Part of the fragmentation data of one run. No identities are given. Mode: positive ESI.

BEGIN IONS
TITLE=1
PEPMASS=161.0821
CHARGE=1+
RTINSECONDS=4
68.0501 34
79.0296 12
93.0451 62
95.0607 19
96.0448 21
119.0606 22
120.0558 78
121.0639 24
134.0714 19
161.0822 100
END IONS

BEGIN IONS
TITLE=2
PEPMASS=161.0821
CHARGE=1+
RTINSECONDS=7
54.0345 14
68.0500 36
93.0451 60
95.0606 18
96.0449 22
119.0609 20
120.0558 78
121.0639 25
134.0713 20
161.0821 100
END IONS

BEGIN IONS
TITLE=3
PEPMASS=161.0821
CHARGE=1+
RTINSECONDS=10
54.0345 12
68.0501 38
93.0451 67
95.0608 19
96.0447 24
119.0606 17
120.0557 71
121.0640 26
134.0711 16
161.0822 100
END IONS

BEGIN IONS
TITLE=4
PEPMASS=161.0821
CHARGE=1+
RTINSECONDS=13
68.0501 38
79.0297 12
93.0452 60
95.0611 11
96.0447 24
119.0605 20
120.0558 74
121.0640 30
134.0713 23
161.0822 100
END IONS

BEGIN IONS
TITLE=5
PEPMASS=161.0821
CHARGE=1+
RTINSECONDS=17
54.0346 16
68.0501 43
93.0452 60
95.0607 24
96.0446 26
119.0608 22
120.0557 80
121.0638 25
134.0713 25
161.0821 100
END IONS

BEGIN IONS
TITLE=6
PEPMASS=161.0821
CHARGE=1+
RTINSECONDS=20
68.0501 33
79.0297 15
93.0452 64
95.0608 20
96.0449 23
119.0604 22
120.0557 78
121.0640 28
134.0713 19
161.0821 100
END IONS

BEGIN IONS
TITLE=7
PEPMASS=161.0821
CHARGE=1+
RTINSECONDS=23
54.0345 15
68.0501 29
93.0452 53
95.0606 21
96.0448 23
119.0605 20
120.0557 75
121.0639 21
134.0713 14
161.0821 100
END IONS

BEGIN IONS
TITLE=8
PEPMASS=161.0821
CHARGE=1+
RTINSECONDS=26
68.0501 43
79.0295 16
93.0452 60
95.0609 20
96.0448 27
119.0605 25
120.0558 90
121.0638 35
134.0716 20
161.0821 100
END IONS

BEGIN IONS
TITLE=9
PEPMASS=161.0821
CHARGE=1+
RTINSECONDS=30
68.0501 42
79.0296 15
93.0451 70
95.0607 18
96.0447 23
119.0609 17
120.0558 89
121.0638 29
134.0711 25
161.0823 100
END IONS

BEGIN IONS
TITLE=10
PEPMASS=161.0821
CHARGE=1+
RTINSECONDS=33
68.0501 43
79.0296 15
93.0451 72
95.0607 20
96.0449 27
119.0604 25
120.0558 79
121.0638 34
134.0714 22
161.0822 100
END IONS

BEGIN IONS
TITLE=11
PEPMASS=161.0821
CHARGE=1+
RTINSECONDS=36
68.0501 36
79.0295 12
93.0451 74
95.0608 21
96.0447 19
119.0606 19
120.0558 88
121.0638 27
134.0713 18
161.0822 100
END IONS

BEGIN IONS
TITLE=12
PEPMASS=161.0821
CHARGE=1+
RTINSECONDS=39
54.0346 15
68.0501 34
93.0452 64
95.0608 18
96.0449 26
119.0607 23
120.0558 84
121.0639 32
134.0716 18
161.0822 100
END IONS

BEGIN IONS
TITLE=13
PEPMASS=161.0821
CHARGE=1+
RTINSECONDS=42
54.0346 13
68.0501 38
93.0452 60
95.0608 20
96.0447 21
119.0606 19
120.0558 78
121.0640 32
134.0713 20
161.0821 100
END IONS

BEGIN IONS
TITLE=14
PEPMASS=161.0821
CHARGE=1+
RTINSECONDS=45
54.0346 16
68.0501 35
93.0451 69
95.0608 23
96.0448 25
119.0606 18
120.0558 83
121.0638 27
134.0712 22
161.0821 100
END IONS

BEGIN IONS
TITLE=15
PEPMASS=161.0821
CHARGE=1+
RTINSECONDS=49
68.0501 37
79.0296 15
93.0451 70
95.0607 17
96.0447 22
119.0605 21
120.0558 81
121.0639 27
134.0711 23
161.0821 100
END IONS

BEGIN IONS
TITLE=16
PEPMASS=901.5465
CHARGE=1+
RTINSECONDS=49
499.2123 24
517.2229 24
518.2280 6
529.2232 23
545.2179 100
546.2211 21
555.2021 8
573.2126 28
574.2155 6
605.2388 11
END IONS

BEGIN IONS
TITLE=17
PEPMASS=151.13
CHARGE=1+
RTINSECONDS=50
61.0112 100
72.9376 18
90.9480 8
102.9300 9
109.0148 9
120.9404 39
128.9709 9
135.9274 21
138.9508 15
146.9815 10
END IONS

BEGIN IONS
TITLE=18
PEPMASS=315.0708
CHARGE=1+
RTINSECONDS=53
167.0340 100
177.0181 53
181.0129 41
191.0343 49
195.0287 64
205.0497 42
207.0289 57
219.0286 71
233.0439 40
249.0394 50
END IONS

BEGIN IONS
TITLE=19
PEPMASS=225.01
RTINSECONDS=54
55.9351 12
61.0113 23
62.0191 100
71.9299 17
72.9376 11
90.9481 12
137.0117 23
146.9958 11
165.0066 75
183.0172 10
END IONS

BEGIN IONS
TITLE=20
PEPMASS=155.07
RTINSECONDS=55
72.9377 10
81.0704 27
91.0547 30
93.0703 14
95.0496 10
109.0651 45
113.9639 18
119.0493 77
137.0597 100
155.0702 69
END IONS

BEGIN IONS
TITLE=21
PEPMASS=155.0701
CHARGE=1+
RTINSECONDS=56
81.0704 33
91.0546 36
93.0702 16
95.0495 11
109.0650 48
119.0493 80
120.0526 13
137.0596 100
138.0629 18
155.0701 67
END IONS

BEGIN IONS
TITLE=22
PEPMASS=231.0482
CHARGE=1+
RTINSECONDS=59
61.0114 3
84.9723 3
85.9801 100
91.0548 2
114.0915 11
131.0267 3
148.9701 6
150.9509 2
213.0331 2
231.0483 23
END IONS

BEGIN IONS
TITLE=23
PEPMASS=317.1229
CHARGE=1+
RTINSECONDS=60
69.0341 8
85.0290 61
91.0544 8
97.0288 21
119.0492 21
127.0390 14
137.0598 53
155.0702 100
203.0535 8
317.1185 14
END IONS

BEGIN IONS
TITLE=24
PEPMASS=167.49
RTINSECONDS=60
61.0114 25
62.9906 14
78.0140 21
79.0218 48
90.9481 16
116.9095 17
134.9198 100
150.9511 15
152.9304 30
157.0111 45
END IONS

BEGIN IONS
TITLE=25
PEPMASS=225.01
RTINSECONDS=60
55.9351 12
61.0113 18
62.0192 100
71.9299 15
90.9482 12
137.0117 30
146.9961 14
165.0067 92
183.0175 15
207.0286 14
END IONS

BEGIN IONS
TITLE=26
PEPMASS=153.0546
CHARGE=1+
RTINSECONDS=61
79.0547 34
95.0494 2
107.0494 100
108.0526 4
135.0440 21
153.0545 17
END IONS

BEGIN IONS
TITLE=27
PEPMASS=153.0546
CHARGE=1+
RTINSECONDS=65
79.0547 33
95.0495 2
107.0494 100
108.0527 4
123.0085 4
135.0440 20
153.0546 18
END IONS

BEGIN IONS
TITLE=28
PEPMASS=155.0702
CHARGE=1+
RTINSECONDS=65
81.0704 27
91.0546 28
93.0702 14
109.0650 43
113.9638 10
119.0493 75
120.0526 12
137.0597 100
138.0630 17
155.0702 78
END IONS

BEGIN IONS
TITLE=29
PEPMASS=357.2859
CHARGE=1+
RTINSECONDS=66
96.0811 14
114.0915 88
131.1179 31
209.1648 24
227.1753 100
244.2019 54
322.2487 11
339.2752 13
340.2589 34
357.2859 49
END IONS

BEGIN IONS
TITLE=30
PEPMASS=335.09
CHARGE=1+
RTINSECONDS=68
123.0439 11
145.0259 100
146.0293 10
172.0369 15
185.0421 50
186.0450 6
191.9538 3
203.0519 2
212.0530 5
335.0930 50
END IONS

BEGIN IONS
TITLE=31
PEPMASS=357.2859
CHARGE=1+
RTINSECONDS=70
96.0810 14
114.0915 90
131.1179 31
209.1647 22
227.1752 100
244.2017 57
322.2487 11
339.2750 13
340.2588 32
357.2859 47
END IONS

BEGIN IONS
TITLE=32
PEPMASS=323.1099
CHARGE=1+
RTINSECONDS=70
147.0445 4
228.9286 12
245.9303 6
246.9384 7
253.9858 4
263.9420 11
264.9776 5
266.9576 4
282.9903 7
323.1097 100
END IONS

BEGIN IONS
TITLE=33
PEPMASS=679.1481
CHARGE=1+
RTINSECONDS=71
65.0781 16
162.0647 4
162.1463 3
309.0460 15
351.0688 100
END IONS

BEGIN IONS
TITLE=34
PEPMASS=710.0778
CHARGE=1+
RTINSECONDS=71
221.0445 16
281.9814 16
307.9612 12
315.9653 11
321.9769 89
322.9846 100
333.9769 39
334.9844 43
400.0089 18
418.0197 54
END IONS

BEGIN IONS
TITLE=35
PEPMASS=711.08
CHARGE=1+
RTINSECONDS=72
221.0440 12
266.9575 9
281.9813 9
307.9604 13
321.9760 49
322.9836 100
323.9875 11
333.9760 16
334.9835 48
418.0185 23
END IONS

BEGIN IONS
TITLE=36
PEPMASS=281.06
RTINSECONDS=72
147.0436 23
153.0991 88
175.0382 56
179.0333 28
193.0486 43
197.0436 100
207.0643 46
235.0591 52
245.0433 39
263.0531 40
END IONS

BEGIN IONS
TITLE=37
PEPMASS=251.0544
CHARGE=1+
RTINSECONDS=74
147.0439 13
173.0232 8
175.0387 20
177.0544 33
190.0260 6
191.0335 25
205.0492 100
206.0526 8
219.0285 36
233.0441 67
END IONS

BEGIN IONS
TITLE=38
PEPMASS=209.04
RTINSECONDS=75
133.0284 39
150.0311 27
165.0548 5
177.0181 100
178.0211 6
181.0495 34
185.9276 7
191.0337 22
194.0209 21
203.9381 18
END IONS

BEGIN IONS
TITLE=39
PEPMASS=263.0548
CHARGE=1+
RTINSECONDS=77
79.0217 14
147.0438 19
175.0388 35
195.0289 100
202.0256 14
207.0651 17
217.0495 27
230.0205 17
235.0594 18
245.0442 41
END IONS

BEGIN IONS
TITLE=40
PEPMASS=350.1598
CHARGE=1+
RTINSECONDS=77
189.9245 92
213.8951 100
END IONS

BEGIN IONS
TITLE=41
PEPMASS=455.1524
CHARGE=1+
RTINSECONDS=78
135.8442 1
320.8811 1
321.0938 4
338.3817 1
339.1049 11
340.1084 1
411.1238 1
455.1523 100
END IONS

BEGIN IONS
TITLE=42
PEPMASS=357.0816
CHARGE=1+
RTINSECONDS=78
85.0289 73
167.0338 84
177.0181 57
191.0338 77
195.0287 68
205.0497 48
219.0287 89
233.0443 100
261.0393 74
279.0491 42
END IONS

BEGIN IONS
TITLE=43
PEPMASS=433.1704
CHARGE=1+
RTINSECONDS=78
71.0496 5
85.0287 8
89.0602 67
97.0287 10
109.0287 8
127.0388 9
137.0597 15
155.0703 100
191.9543 9
433.1653 12
END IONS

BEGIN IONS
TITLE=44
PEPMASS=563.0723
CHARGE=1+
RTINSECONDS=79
64.9292 34
119.0493 52
241.9504 100
265.9503 95
288.0076 54
316.0019 25
331.9968 33
359.9919 28
367.9818 49
540.0568 61
END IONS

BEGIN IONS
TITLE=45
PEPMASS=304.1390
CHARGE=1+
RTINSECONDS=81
69.0704 21
71.0861 12
85.0289 71
97.0287 46
109.0287 12
114.0915 18
127.0391 14
142.0862 100
184.0967 92
208.0967 18
END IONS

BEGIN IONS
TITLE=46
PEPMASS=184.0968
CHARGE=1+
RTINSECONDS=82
60.0451 21
69.0705 100
70.0738 3
71.0861 5
86.0240 21
97.0652 7
99.0443 4
138.0912 7
156.1020 6
184.0966 25
END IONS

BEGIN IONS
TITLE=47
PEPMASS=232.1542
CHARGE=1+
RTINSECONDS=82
55.0549 6
69.0705 4
96.0812 5
101.0600 5
114.0915 100
115.0756 4
115.0948 5
132.1019 18
214.1435 26
215.1464 3
END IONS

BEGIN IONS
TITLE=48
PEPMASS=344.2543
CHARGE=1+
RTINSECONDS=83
64.0090 3
89.0601 5
96.0811 5
114.0915 100
131.1179 19
227.1753 35
228.1593 13
244.2020 14
326.2438 13
327.2264 11
END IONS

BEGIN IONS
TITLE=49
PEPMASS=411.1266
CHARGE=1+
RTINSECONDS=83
163.0388 31
185.0420 6
203.0523 3
237.0747 16
249.0732 96
250.0761 6
411.1260 100
END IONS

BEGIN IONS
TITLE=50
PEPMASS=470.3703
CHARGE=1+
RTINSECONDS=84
96.0812 24
114.0915 100
209.1648 48
227.1753 94
244.2019 52
322.2487 39
340.2589 48
357.2859 56
453.3440 29
470.3703 54
END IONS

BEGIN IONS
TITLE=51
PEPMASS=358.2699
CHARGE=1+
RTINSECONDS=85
96.0811 11
114.0915 100
132.1019 13
209.1646 13
227.1753 39
228.1593 71
245.1858 38
340.2595 15
341.2426 21
358.2699 26
END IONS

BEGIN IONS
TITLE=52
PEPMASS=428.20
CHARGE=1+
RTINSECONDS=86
73.9148 2
182.2125 2
203.0530 4
207.1001 3
208.1026 2
247.1306 26
248.1350 8
265.1422 4
375.7412 2
428.1975 100
END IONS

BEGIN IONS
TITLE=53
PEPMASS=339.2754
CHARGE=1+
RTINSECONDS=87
96.0810 12
113.1077 3
114.0915 30
131.1177 2
163.0389 3
203.0335 11
209.1648 7
226.1908 3
227.1750 14
339.2753 100
END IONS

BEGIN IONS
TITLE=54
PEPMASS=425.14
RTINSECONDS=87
177.0544 3
236.9668 1
251.0918 1
251.9942 1
293.0995 14
384.9730 1
425.1411 100
END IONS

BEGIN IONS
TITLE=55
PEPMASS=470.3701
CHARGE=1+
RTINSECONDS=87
96.0811 23
114.0916 100
209.1650 37
227.1754 77
244.2020 46
322.2486 38
340.2588 39
357.2859 45
453.3435 22
470.3701 50
END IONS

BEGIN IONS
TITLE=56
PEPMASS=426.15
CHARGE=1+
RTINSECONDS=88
146.1764 2
158.1940 2
177.0545 15
178.0583 2
251.0914 10
293.0994 33
294.1025 10
426.1449 100
END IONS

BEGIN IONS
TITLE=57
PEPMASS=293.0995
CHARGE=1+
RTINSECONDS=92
65.0050 45
90.9480 9
150.9507 24
167.9533 9
185.9646 10
191.9535 81
204.9618 14
209.9650 11
247.0603 9
293.0994 100
END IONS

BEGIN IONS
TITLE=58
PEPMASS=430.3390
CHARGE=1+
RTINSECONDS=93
79.9842 5
87.0446 5
92.0533 5
93.8771 5
114.0915 100
164.1069 5
190.1308 5
376.2047 5
END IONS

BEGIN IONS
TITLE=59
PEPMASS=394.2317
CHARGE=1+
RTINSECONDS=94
266.1836 31
267.1873 2
376.2182 1
377.2060 2
394.2312 100
END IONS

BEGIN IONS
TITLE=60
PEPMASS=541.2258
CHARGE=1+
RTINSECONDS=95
65.0860 5
229.1210 1
247.1287 1
335.0949 6
354.1702 1
409.1829 10
410.1901 1
417.1389 2
535.6180 1
541.2256 100
END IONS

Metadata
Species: Euphorbiaceae
Instrument: Q-Exactive Plus
Preparation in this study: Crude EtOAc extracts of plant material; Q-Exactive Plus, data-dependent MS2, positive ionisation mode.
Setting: New Caledonia
Material: plant crude extract
Extract: ethyl acetate
Method: Q-Exactive Plus, ddMS2, positive mode
Project: New Caledonian Euphorbiaceae part1
Tags: euphorbiaceae, new-caledonia
MassIVE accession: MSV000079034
